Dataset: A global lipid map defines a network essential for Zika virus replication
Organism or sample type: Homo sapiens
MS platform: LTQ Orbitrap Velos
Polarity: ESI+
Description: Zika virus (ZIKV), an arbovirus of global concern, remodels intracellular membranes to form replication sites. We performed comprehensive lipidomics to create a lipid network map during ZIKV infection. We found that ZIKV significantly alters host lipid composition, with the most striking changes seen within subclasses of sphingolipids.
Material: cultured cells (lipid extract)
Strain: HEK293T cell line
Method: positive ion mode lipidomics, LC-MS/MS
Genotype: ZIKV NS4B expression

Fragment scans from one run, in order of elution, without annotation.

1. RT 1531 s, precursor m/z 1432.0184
mz | Abundance
---: | ---:
575.591 | 28
577.763 | 30
610.489 | 100
637.693 | 67
638.623 | 28
823.667 | 14
824.671 | 16
825.688 | 39
826.565 | 22
831.700 | 75
853.660 | 74
857.464 | 66
858.342 | 9
865.510 | 32
871.602 | 42
879.463 | 13
992.924 | 27
1151.206 | 43
1187.256 | 28
1300.296 | 29
1372.196 | 15
1377.406 | 12
1401.379 | 38
1411.695 | 11
1414.252 | 98

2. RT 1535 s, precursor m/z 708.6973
mz | Abundance
---: | ---:
603.712 | 9
632.863 | 73
648.778 | 8
650.684 | 100
655.096 | 5
663.664 | 28
673.490 | 12
690.118 | 5
690.776 | 24
691.803 | 21

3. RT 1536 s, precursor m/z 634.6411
mz | Abundance
---: | ---:
264.286 | 55
265.282 | 56
266.270 | 14
282.281 | 6
283.289 | 7
603.755 | 13
604.721 | 9
615.039 | 8
615.758 | 100
616.685 | 62

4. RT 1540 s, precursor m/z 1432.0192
mz | Abundance
---: | ---:
463.334 | 23
609.548 | 26
610.704 | 75
638.508 | 17
811.499 | 10
825.679 | 23
839.684 | 35
840.592 | 19
843.870 | 19
853.611 | 31
855.465 | 29
857.779 | 64
858.629 | 17
859.894 | 28
871.687 | 84
881.799 | 8
883.981 | 59
885.670 | 52
1098.786 | 15
1150.141 | 37
1175.710 | 18
1178.039 | 21
1179.792 | 7
1368.517 | 34
1371.666 | 54
1411.404 | 22
1413.892 | 100
1414.525 | 92

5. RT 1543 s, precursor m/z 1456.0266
mz | Abundance
---: | ---:
576.633 | 18
577.676 | 11
578.669 | 18
603.741 | 26
604.659 | 26
605.639 | 24
606.933 | 12
835.600 | 14
847.678 | 10
849.546 | 23
850.642 | 37
851.593 | 35
852.548 | 25
853.578 | 50
854.789 | 19
863.415 | 21
867.151 | 10
877.639 | 22
878.630 | 37
879.648 | 100
880.780 | 82
881.721 | 57
895.510 | 9
1132.904 | 63
1385.971 | 11
1390.822 | 19
1426.383 | 12
1437.399 | 21

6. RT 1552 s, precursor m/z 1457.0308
mz | Abundance
---: | ---:
564.529 | 26
575.701 | 25
577.604 | 23
604.755 | 60
836.602 | 29
853.632 | 100
854.816 | 73
863.674 | 43
865.595 | 72
871.626 | 41
877.583 | 25
878.686 | 79
879.645 | 80
880.682 | 46
881.821 | 22
883.757 | 31
885.686 | 37
897.590 | 56
923.868 | 22
1134.202 | 37
1152.100 | 27
1174.018 | 23
1201.843 | 45
1231.814 | 35
1325.760 | 24
1371.422 | 83
1393.081 | 26
1440.466 | 48

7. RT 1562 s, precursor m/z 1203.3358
mz | Abundance
---: | ---:
267.065 | 17
281.194 | 34
282.254 | 50
325.079 | 14
341.075 | 19
343.833 | 25
355.151 | 69
369.344 | 18
371.194 | 11
415.172 | 16
429.201 | 100
430.310 | 45
431.231 | 45
503.200 | 33
504.157 | 16
505.234 | 14
603.782 | 12
949.649 | 17
1117.858 | 22
1126.659 | 51
1144.169 | 15
1145.290 | 23
1149.152 | 15
1152.313 | 23
1157.825 | 11
1161.176 | 11
1186.046 | 67
1187.204 | 80

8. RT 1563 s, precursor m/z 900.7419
mz | Abundance
---: | ---:
184.027 | 100
636.688 | 6
858.874 | 5
882.958 | 8
883.848 | 6

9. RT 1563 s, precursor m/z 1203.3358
mz | Abundance
---: | ---:
267.022 | 14
281.019 | 14
282.020 | 7
298.924 | 8
325.171 | 14
341.073 | 25
342.018 | 5
346.127 | 5
355.243 | 25
356.164 | 12
359.066 | 8
359.861 | 5
368.167 | 6
369.141 | 9
415.242 | 10
429.197 | 73
430.129 | 26
503.293 | 42
504.187 | 15
922.883 | 7
1113.119 | 7
1114.058 | 13
1151.052 | 14
1160.834 | 6
1167.149 | 6
1170.081 | 10
1185.112 | 100
1186.263 | 45

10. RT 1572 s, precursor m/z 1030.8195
mz | Abundance
---: | ---:
504.493 | 41
506.274 | 10
522.404 | 11
692.741 | 8
748.750 | 30
766.793 | 100
780.993 | 10
794.791 | 16
795.886 | 7
796.761 | 11
846.975 | 8
847.907 | 14
890.024 | 7
899.021 | 8
940.962 | 31
941.879 | 8
970.677 | 17
971.777 | 20
972.737 | 16
984.845 | 30
986.194 | 12
988.972 | 16
989.939 | 15
1001.062 | 30
1011.881 | 11
1012.943 | 86
1013.869 | 41
1014.877 | 7

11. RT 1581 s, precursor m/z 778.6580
mz | Abundance
---: | ---:
107.847 | 7
171.121 | 20
184.073 | 11
209.011 | 19
211.956 | 7
221.048 | 54
225.007 | 25
227.022 | 21
237.043 | 100
239.059 | 89
243.018 | 19
253.038 | 88
255.054 | 35
271.049 | 75
289.947 | 7
307.157 | 9
368.171 | 7
403.859 | 9
481.368 | 11
491.335 | 12
544.197 | 8
693.805 | 7

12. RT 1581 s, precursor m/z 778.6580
mz | Abundance
---: | ---:
731.718 | 9
742.854 | 11
743.726 | 100
760.964 | 19
761.669 | 37
